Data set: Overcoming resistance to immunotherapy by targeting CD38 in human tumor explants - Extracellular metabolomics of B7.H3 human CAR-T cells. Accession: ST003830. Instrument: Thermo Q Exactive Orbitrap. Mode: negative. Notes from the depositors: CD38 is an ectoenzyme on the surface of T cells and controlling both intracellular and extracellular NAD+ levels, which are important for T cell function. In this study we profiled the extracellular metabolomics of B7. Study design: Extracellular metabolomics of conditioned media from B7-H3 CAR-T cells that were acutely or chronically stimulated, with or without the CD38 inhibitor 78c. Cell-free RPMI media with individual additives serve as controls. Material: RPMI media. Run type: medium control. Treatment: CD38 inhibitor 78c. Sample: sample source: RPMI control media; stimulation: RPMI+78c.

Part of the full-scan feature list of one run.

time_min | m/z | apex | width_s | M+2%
2.01 | 74.135 | 5.5e6 | 8 | -
2.01 | 281.059 | 4.8e6 | 11 | -
2.01 | 74.133 | 4.2e6 | 8 | -
2.05 | 143.107 | 2.0e7 | 9 | -
2.05 | 355.073 | 5.7e6 | 15 | -
2.05 | 114.038 | 3.3e6 | 11 | -
2.07 | 641.212 | 9.3e6 | 7 | -
2.07 | 417.073 | 5.7e6 | 16 | -
2.08 | 351.033 | 4.7e6 | 7 | -
2.08 | 305.096 | 2.8e6 | 10 | -
2.08 | 277.017 | 2.6e6 | 7 | -
2.10 | 307.112 | 4.9e7 | 8 | 5
2.10 | 229.134 | 3.9e6 | 13 | -
2.10 | 217.017 | 3.4e6 | 7 | -
2.12 | 448.306 | 5.3e6 | 11 | -
2.14 | 187.007 | 9.5e7 | 9 | 5
2.14 | 129.092 | 3.3e7 | 6 | -
2.14 | 94.980 | 1.9e7 | 14 | -
2.18 | 255.113 | 4.2e6 | 7 | -
2.20 | 350.118 | 3.4e7 | 6 | 4
2.20 | 526.164 | 2.1e7 | 6 | 3
2.20 | 165.067 | 1.2e7 | 27 | -
2.20 | 272.140 | 5.9e6 | 6 | -
2.20 | 289.118 | 5.9e6 | 5 | -
2.20 | 214.108 | 5.5e6 | 6 | -
2.20 | 262.578 | 4.9e6 | 5 | -
2.20 | 680.198 | 3.2e6 | 6 | 10
2.20 | 714.181 | 2.8e6 | 6 | 12
2.22 | 153.022 | 5.0e7 | 10 | 5
2.22 | 115.076 | 1.7e7 | 10 | -
2.22 | 452.095 | 7.5e6 | 8 | 7
2.22 | 185.027 | 3.5e6 | 13 | 6
2.22 | 129.055 | 3.2e6 | 10 | -
2.28 | 182.046 | 5.6e6 | 15 | -
2.37 | 151.051 | 7.4e6 | 23 | -
2.39 | 237.051 | 9.9e6 | 24 | -
2.39 | 475.110 | 3.5e6 | 22 | -
2.41 | 135.056 | 9.2e7 | 25 | -
2.41 | 203.002 | 1.9e7 | 9 | 4
2.43 | 121.040 | 4.5e6 | 14 | 11
2.43 | 149.035 | 3.2e6 | 25 | -
2.49 | 121.040 | 4.1e6 | 10 | -
2.51 | 172.991 | 1.3e7 | 10 | 5
2.51 | 118.904 | 2.9e6 | 8 | -
2.51 | 116.907 | 2.6e6 | 9 | -
2.60 | 91.022 | 2.7e6 | 12 | -
2.72 | 192.066 | 3.4e7 | 26 | -
2.72 | 371.059 | 2.1e7 | 16 | 4
2.72 | 513.154 | 5.2e6 | 50 | -
2.80 | 94.980 | 1.8e7 | 5 | -
2.87 | 94.980 | 1.8e7 | 7 | -
2.89 | 128.035 | 3.0e6 | 13 | -
2.89 | 101.061 | 2.6e6 | 16 | -
2.91 | 188.986 | 1.9e7 | 10 | 5
2.95 | 100.040 | 4.1e6 | 9 | -
3.01 | 178.051 | 5.4e7 | 17 | -
3.03 | 227.019 | 2.9e6 | 12 | -
3.05 | 121.040 | 1.0e7 | 10 | 1
3.11 | 121.029 | 3.7e7 | 14 | -
3.16 | 94.980 | 1.9e7 | 9 | -
3.16 | 176.020 | 7.0e6 | 15 | -
3.18 | 353.048 | 2.7e8 | 15 | 4
3.18 | 375.030 | 4.5e6 | 15 | 4
3.20 | 729.089 | 2.8e6 | 12 | 13
3.26 | 259.045 | 6.8e6 | 15 | 2
3.28 | 111.008 | 1.2e7 | 9 | -
3.32 | 117.055 | 2.8e6 | 27 | -
3.36 | 94.981 | 1.9e7 | 6 | -
3.47 | 267.090 | 4.4e6 | 24 | 5
3.49 | 94.980 | 1.9e7 | 5 | -
3.51 | 183.066 | 3.7e6 | 13 | -
3.57 | 94.980 | 1.9e7 | 5 | -
3.74 | 168.066 | 2.1e7 | 15 | 1
3.74 | 229.035 | 5.3e6 | 23 | 2
3.74 | 150.056 | 3.8e6 | 15 | 4
3.78 | 129.019 | 2.1e7 | 12 | 1
3.80 | 154.014 | 4.7e6 | 15 | -
3.80 | 111.008 | 3.5e6 | 13 | -
3.80 | 101.024 | 3.0e6 | 13 | -
3.80 | 227.997 | 2.8e6 | 15 | 5
3.86 | 94.980 | 2.1e7 | 5 | -
3.94 | 111.020 | 6.9e6 | 13 | -
3.96 | 94.980 | 2.1e7 | 9 | -
4.01 | 289.101 | 7.1e6 | 31 | 5
4.01 | 121.040 | 6.1e6 | 13 | -
4.01 | 204.066 | 3.5e6 | 17 | -
4.05 | 245.030 | 2.6e6 | 18 | -
4.07 | 153.067 | 2.8e7 | 29 | 1
4.13 | 123.056 | 3.5e7 | 30 | -
4.13 | 511.131 | 8.6e6 | 24 | -
4.13 | 121.040 | 7.0e6 | 20 | -
4.13 | 135.056 | 6.3e6 | 39 | -
4.13 | 230.066 | 2.9e6 | 14 | -
4.15 | 255.062 | 1.3e7 | 31 | 1
4.15 | 183.077 | 3.5e6 | 32 | -
4.15 | 103.040 | 3.2e6 | 8 | -
4.23 | 394.965 | 3.4e6 | 28 | -
4.26 | 135.056 | 6.1e6 | 17 | -
4.26 | 103.040 | 3.7e6 | 18 | -
4.26 | 111.008 | 2.7e6 | 20 | -
4.28 | 607.171 | 6.1e6 | 22 | 7
4.32 | 106.041 | 6.6e6 | 5 | -
4.32 | 107.036 | 3.7e6 | 5 | -
4.32 | 132.056 | 2.6e6 | 6 | -
4.44 | 117.034 | 4.1e6 | 16 | -
4.44 | 373.084 | 4.1e6 | 56 | -
4.46 | 228.126 | 7.3e7 | 52 | 1
4.46 | 94.980 | 2.2e7 | 101 | -
4.46 | 309.107 | 7.6e6 | 56 | -
4.46 | 288.108 | 2.9e6 | 18 | -
4.47 | 308.115 | 3.0e7 | 55 | -
4.47 | 273.124 | 3.9e6 | 54 | -
4.49 | 218.103 | 2.3e7 | 38 | -
4.51 | 230.137 | 4.4e6 | 56 | -
4.53 | 243.080 | 3.7e6 | 34 | -
4.53 | 73.029 | 3.5e6 | 8 | -
4.59 | 326.124 | 4.2e6 | 33 | -
4.61 | 196.072 | 5.9e6 | 38 | -
4.61 | 117.034 | 3.5e6 | 13 | -
4.63 | 112.051 | 3.9e7 | 15 | -
4.67 | 129.019 | 7.1e6 | 9 | -
4.67 | 287.040 | 6.8e6 | 26 | 2
4.67 | 73.029 | 3.6e6 | 7 | -
4.69 | 166.017 | 2.9e6 | 5 | -
4.70 | 175.024 | 9.2e6 | 24 | -
4.70 | 110.975 | 2.8e6 | 16 | -
4.80 | 147.045 | 6.0e6 | 7 | -
4.80 | 107.036 | 2.7e6 | 5 | -
4.82 | 639.151 | 9.4e6 | 28 | 10
4.82 | 194.045 | 3.4e6 | 31 | -
4.84 | 351.102 | 7.1e6 | 52 | -
4.88 | 164.071 | 2.3e8 | 17 | -
4.88 | 147.045 | 8.2e6 | 11 | -
4.88 | 117.034 | 3.9e6 | 22 | -
4.92 | 229.134 | 2.6e7 | 55 | -
4.92 | 174.099 | 2.1e7 | 16 | -
4.92 | 111.020 | 3.9e6 | 18 | -
4.93 | 307.112 | 1.8e8 | 56 | -
4.93 | 243.062 | 5.0e6 | 16 | -
4.95 | 166.018 | 2.1e7 | 31 | 5
4.95 | 703.213 | 9.9e6 | 26 | 12
4.95 | 309.117 | 2.7e6 | 55 | -
5.05 | 130.087 | 7.9e6 | 15 | -
5.13 | 292.140 | 1.1e7 | 43 | 3
5.13 | 181.050 | 4.6e6 | 26 | -
5.13 | 202.108 | 3.5e6 | 41 | -
5.16 | 144.066 | 2.8e6 | 43 | -
5.24 | 91.040 | 4.3e6 | 13 | -
5.24 | 128.035 | 2.6e6 | 10 | -
5.26 | 135.031 | 1.8e7 | 17 | -
5.34 | 200.056 | 3.0e6 | 16 | -
5.36 | 259.045 | 3.1e6 | 37 | -
5.39 | 89.024 | 3.8e7 | 7 | -
5.39 | 171.077 | 3.4e6 | 16 | -
5.39 | 129.019 | 3.4e6 | 8 | -
5.43 | 147.030 | 2.4e7 | 14 | -
5.43 | 303.052 | 1.2e7 | 9 | -
5.43 | 251.003 | 3.3e6 | 14 | -
5.43 | 302.056 | 3.1e6 | 9 | -
5.45 | 129.019 | 3.2e6 | 9 | -
5.47 | 245.047 | 1.7e7 | 11 | 2
5.47 | 130.092 | 4.5e6 | 17 | -
5.47 | 244.051 | 3.8e6 | 13 | -
5.47 | 107.036 | 2.7e6 | 5 | -
5.51 | 130.087 | 6.9e8 | 17 | -
5.51 | 137.104 | 1.5e7 | 17 | -
5.53 | 131.090 | 4.6e7 | 18 | -
5.55 | 130.082 | 4.6e6 | 17 | -
5.57 | 89.024 | 1.2e8 | 11 | -
5.61 | 172.958 | 4.5e6 | 6 | -
5.61 | 221.012 | 3.7e6 | 5 | -
5.61 | 232.924 | 3.6e6 | 5 | -
5.64 | 90.027 | 4.5e6 | 25 | -
5.89 | 89.024 | 1.3e8 | 5 | -
5.89 | 245.030 | 3.0e6 | 40 | -
5.91 | 128.035 | 6.9e6 | 6 | -
5.95 | 89.024 | 1.4e8 | 18 | -
5.95 | 305.051 | 1.5e7 | 45 | 3
5.95 | 175.024 | 3.4e6 | 54 | -
5.97 | 130.091 | 2.8e6 | 17 | -
5.99 | 137.104 | 1.2e7 | 20 | -
5.99 | 130.082 | 3.7e6 | 15 | -
5.99 | 270.975 | 3.3e6 | 32 | -
6.03 | 165.077 | 2.9e6 | 14 | -
6.03 | 145.014 | 2.7e6 | 26 | -
6.06 | 263.094 | 4.6e6 | 14 | -
6.14 | 94.980 | 5.5e6 | 17 | -
6.14 | 90.028 | 5.1e6 | 24 | -
6.26 | 187.042 | 1.7e8 | 31 | -
6.26 | 89.024 | 1.4e8 | 11 | -
6.26 | 186.045 | 4.4e7 | 31 | 28
6.26 | 221.012 | 5.3e6 | 5 | -
6.26 | 289.037 | 4.9e6 | 10 | -
6.26 | 247.062 | 2.6e6 | 22 | -
6.28 | 203.082 | 4.1e7 | 20 | -
6.28 | 173.009 | 5.8e6 | 13 | -
6.28 | 142.998 | 4.3e6 | 14 | -
6.29 | 115.020 | 2.7e6 | 34 | -
6.31 | 89.024 | 1.4e8 | 7 | -
6.31 | 320.062 | 8.4e6 | 23 | 2
6.31 | 302.051 | 5.2e6 | 23 | -
6.37 | 148.043 | 3.4e7 | 21 | 4
6.37 | 154.057 | 3.0e6 | 20 | -
6.41 | 89.024 | 1.3e8 | 12 | -
6.43 | 219.068 | 1.6e7 | 12 | 1
6.45 | 218.071 | 3.5e6 | 12 | 33
6.45 | 279.059 | 2.8e6 | 26 | -
6.49 | 181.071 | 3.0e6 | 15 | -
6.49 | 121.050 | 2.6e6 | 14 | -
6.54 | 254.015 | 3.6e6 | 38 | -
6.60 | 89.024 | 8.4e7 | 12 | -
6.81 | 243.062 | 3.2e6 | 15 | 2
6.95 | 146.966 | 4.4e6 | 23 | -
7.05 | 213.012 | 3.9e6 | 33 | -
7.07 | 128.029 | 4.7e6 | 8 | -
7.09 | 320.062 | 3.3e6 | 5 | -
7.10 | 128.035 | 1.8e9 | 7 | 1
7.10 | 257.077 | 2.9e7 | 5 | -
7.10 | 279.059 | 1.3e7 | 8 | -
7.10 | 239.059 | 1.2e7 | 6 | -
7.10 | 129.032 | 6.5e6 | 7 | -
7.10 | 323.061 | 4.6e6 | 6 | -
7.12 | 173.009 | 1.5e8 | 7 | 1
7.12 | 111.008 | 1.1e7 | 6 | -
7.12 | 129.019 | 7.1e6 | 8 | -
7.12 | 201.040 | 2.7e6 | 8 | -
7.12 | 231.050 | 2.6e6 | 11 | -
7.14 | 124.991 | 2.0e7 | 6 | 5
7.14 | 147.030 | 1.5e7 | 7 | -
7.14 | 101.024 | 6.9e6 | 9 | -
7.14 | 119.035 | 5.8e6 | 8 | -
7.14 | 87.009 | 3.7e6 | 8 | -
7.14 | 187.024 | 3.3e6 | 9 | -
7.16 | 189.040 | 2.8e7 | 9 | 2
7.16 | 136.040 | 7.1e6 | 8 | -
7.16 | 150.017 | 5.7e6 | 11 | -
7.18 | 114.056 | 4.7e6 | 3 | -
7.18 | 172.025 | 3.8e6 | 9 | -
7.20 | 116.071 | 2.4e8 | 10 | -
7.20 | 122.085 | 9.0e6 | 8 | -
7.20 | 75.009 | 6.1e6 | 6 | -
7.20 | 159.010 | 3.1e6 | 7 | -
7.22 | 275.040 | 2.7e6 | 14 | -
7.24 | 117.075 | 1.3e7 | 10 | -
7.24 | 175.024 | 3.8e6 | 9 | -
7.24 | 254.015 | 2.8e6 | 11 | -
7.26 | 276.108 | 4.7e6 | 10 | -
7.30 | 151.026 | 3.5e7 | 9 | -
7.30 | 115.059 | 5.4e6 | 6 | -
7.33 | 233.030 | 1.6e7 | 9 | -
7.33 | 120.070 | 6.2e6 | 6 | -
7.33 | 126.905 | 4.9e6 | 5 | -
7.33 | 86.025 | 3.1e6 | 8 | -
7.35 | 115.003 | 7.7e6 | 9 | -
7.37 | 130.087 | 1.3e7 | 47 | -
7.39 | 114.056 | 1.4e8 | 14 | -
7.39 | 129.019 | 1.2e7 | 12 | 1
7.39 | 120.069 | 6.9e6 | 6 | -
7.39 | 181.025 | 3.2e6 | 13 | -
7.41 | 191.019 | 1.8e7 | 12 | -
7.41 | 294.993 | 5.9e6 | 12 | 4
7.45 | 372.970 | 3.4e6 | 14 | 7
7.49 | 255.062 | 5.0e6 | 15 | -
7.49 | 172.958 | 2.9e6 | 28 | -
7.55 | 305.051 | 1.0e7 | 15 | 3
7.55 | 245.077 | 3.2e6 | 15 | -
7.56 | 151.061 | 6.0e6 | 13 | -
7.56 | 421.115 | 4.4e6 | 8 | -
7.56 | 215.019 | 3.4e6 | 12 | -
7.58 | 383.122 | 5.6e6 | 12 | -
7.58 | 365.035 | 4.3e6 | 13 | 4
7.58 | 443.012 | 3.3e6 | 15 | -
7.60 | 180.066 | 1.5e8 | 13 | -
7.60 | 261.061 | 4.9e7 | 14 | 2
7.60 | 190.093 | 1.1e7 | 12 | -
7.60 | 171.030 | 8.8e6 | 14 | -
7.60 | 202.048 | 4.8e6 | 14 | -
7.62 | 217.035 | 2.9e6 | 14 | -
7.64 | 265.073 | 5.4e6 | 8 | -
7.64 | 342.119 | 4.6e6 | 17 | -
7.68 | 105.019 | 1.3e7 | 18 | 1
7.68 | 375.074 | 6.2e6 | 10 | -
7.68 | 219.031 | 6.1e6 | 10 | -
7.70 | 214.035 | 4.1e6 | 17 | -
7.85 | 361.007 | 3.0e6 | 28 | 8
7.89 | 292.072 | 1.1e7 | 14 | -
7.89 | 449.110 | 6.0e6 | 17 | -
7.91 | 293.068 | 4.5e7 | 13 | 2
7.93 | 113.024 | 6.2e6 | 6 | -
7.95 | 469.100 | 8.2e6 | 16 | 5
7.95 | 379.068 | 5.8e6 | 23 | -
7.97 | 190.035 | 4.1e7 | 28 | -
7.97 | 130.014 | 2.6e7 | 18 | -
7.97 | 283.029 | 7.6e6 | 22 | -
7.97 | 378.084 | 6.8e6 | 22 | -
7.97 | 71.014 | 4.0e6 | 8 | -
7.99 | 370.099 | 1.6e7 | 16 | 3
7.99 | 555.155 | 9.2e6 | 13 | 5
8.01 | 367.105 | 2.3e8 | 14 | 3
8.01 | 554.158 | 5.0e6 | 12 | -
8.02 | 366.109 | 5.6e7 | 14 | -
8.02 | 191.039 | 2.7e6 | 26 | -
8.04 | 114.056 | 8.9e6 | 7 | -
8.04 | 179.056 | 7.9e6 | 17 | -
8.04 | 143.035 | 3.7e6 | 17 | -
8.04 | 173.093 | 3.5e6 | 15 | -
8.06 | 127.003 | 7.0e7 | 15 | 1
8.06 | 170.993 | 5.7e7 | 14 | -
8.06 | 94.980 | 2.1e7 | 77 | -
8.06 | 113.024 | 9.4e6 | 13 | 5
8.06 | 161.045 | 9.0e6 | 17 | -
8.06 | 101.024 | 6.6e6 | 16 | -
8.06 | 493.100 | 6.1e6 | 18 | 6
8.08 | 323.079 | 2.9e7 | 13 | 3
8.08 | 322.083 | 7.3e6 | 13 | -
8.12 | 327.047 | 4.4e6 | 9 | -
8.14 | 114.056 | 7.6e6 | 13 | -
8.14 | 361.058 | 3.0e6 | 13 | -
8.20 | 351.074 | 4.1e7 | 10 | 3
8.20 | 350.077 | 1.0e7 | 9 | -
8.22 | 130.087 | 5.8e6 | 17 | -
8.22 | 331.047 | 2.9e6 | 21 | -
8.29 | 290.088 | 2.5e7 | 13 | 2
8.31 | 164.038 | 8.7e6 | 10 | -
8.31 | 114.056 | 5.7e6 | 5 | -
8.35 | 353.089 | 3.4e7 | 13 | 3
8.35 | 325.094 | 2.3e7 | 10 | 2
8.35 | 324.098 | 5.6e6 | 13 | -
8.35 | 371.136 | 5.0e6 | 9 | -
8.35 | 157.036 | 3.7e6 | 14 | -
8.37 | 201.040 | 2.9e6 | 28 | -
8.39 | 181.071 | 6.4e7 | 13 | 1
8.39 | 352.093 | 8.8e6 | 12 | -
8.39 | 78.919 | 3.7e6 | 6 | -
8.41 | 201.051 | 7.1e6 | 9 | 26
8.41 | 260.997 | 5.2e6 | 8 | 91
8.41 | 285.045 | 4.1e6 | 13 | -
8.41 | 80.917 | 3.9e6 | 7 | -
8.41 | 136.033 | 2.7e6 | 9 | -
8.43 | 167.021 | 4.6e6 | 9 | -
8.45 | 173.009 | 2.0e7 | 33 | -
8.45 | 355.105 | 7.7e6 | 7 | 4
8.47 | 217.048 | 9.3e6 | 18 | 35
8.50 | 130.087 | 6.3e6 | 13 | -
8.50 | 197.807 | 4.2e6 | 8 | -
8.50 | 195.810 | 3.3e6 | 9 | -
8.52 | 165.040 | 2.0e8 | 11 | 1
8.52 | 239.003 | 3.7e6 | 10 | -
8.54 | 135.030 | 4.4e8 | 9 | 1
8.54 | 339.073 | 1.2e7 | 10 | -
8.54 | 338.077 | 3.0e6 | 10 | -
8.54 | 329.072 | 2.8e6 | 10 | -
8.56 | 279.052 | 3.0e8 | 8 | 2
8.56 | 307.047 | 2.9e8 | 8 | 2
8.56 | 309.063 | 1.1e8 | 9 | 3
8.56 | 337.058 | 7.5e7 | 10 | 3
8.56 | 278.056 | 7.4e7 | 7 | -
8.56 | 306.051 | 7.2e7 | 7 | -
8.56 | 103.003 | 5.0e7 | 13 | 1
8.56 | 308.066 | 2.6e7 | 9 | -
8.56 | 336.061 | 1.7e7 | 10 | -
8.56 | 327.056 | 6.0e6 | 9 | -
8.58 | 163.025 | 2.4e8 | 11 | 1
8.58 | 335.042 | 1.2e8 | 7 | 3
8.58 | 334.046 | 2.9e7 | 7 | -
8.58 | 263.057 | 1.3e7 | 7 | -
8.58 | 94.980 | 1.1e7 | 10 | -
8.58 | 291.052 | 3.0e6 | 7 | -
8.60 | 323.079 | 5.8e7 | 6 | 3
8.60 | 353.089 | 2.0e7 | 7 | -
8.60 | 96.970 | 1.9e7 | 9 | -
8.60 | 322.082 | 1.4e7 | 6 | -
8.60 | 258.982 | 6.9e6 | 6 | -
8.60 | 260.979 | 6.6e6 | 6 | -
8.60 | 352.093 | 6.0e6 | 6 | -
8.60 | 242.066 | 5.3e6 | 11 | -
8.60 | 343.088 | 2.7e6 | 6 | -
8.62 | 351.074 | 5.7e7 | 7 | 3
8.62 | 350.077 | 1.4e7 | 7 | -
8.64 | 280.103 | 3.0e6 | 9 | -
8.66 | 319.006 | 7.9e6 | 11 | -
8.66 | 115.003 | 5.3e6 | 6 | -
8.66 | 283.029 | 4.4e6 | 11 | -
8.68 | 105.019 | 3.8e6 | 8 | -
8.68 | 92.928 | 3.4e6 | 16 | -
8.68 | 321.003 | 2.7e6 | 11 | -
8.68 | 245.077 | 2.7e6 | 10 | -
8.70 | 89.024 | 2.7e7 | 9 | -
8.70 | 96.970 | 2.3e7 | 15 | -
8.72 | 146.017 | 2.7e7 | 8 | -
8.72 | 190.035 | 1.1e7 | 13 | -
8.73 | 333.063 | 4.3e6 | 10 | -
8.73 | 290.088 | 2.7e6 | 14 | -
8.75 | 118.051 | 3.6e6 | 3 | -
8.77 | 145.014 | 4.6e8 | 13 | 1
8.77 | 115.003 | 1.2e7 | 11 | -
8.77 | 180.991 | 7.0e6 | 11 | 32
8.81 | 128.035 | 2.3e8 | 19 | -
8.81 | 89.024 | 1.9e7 | 5 | -
8.81 | 174.040 | 6.5e6 | 14 | -
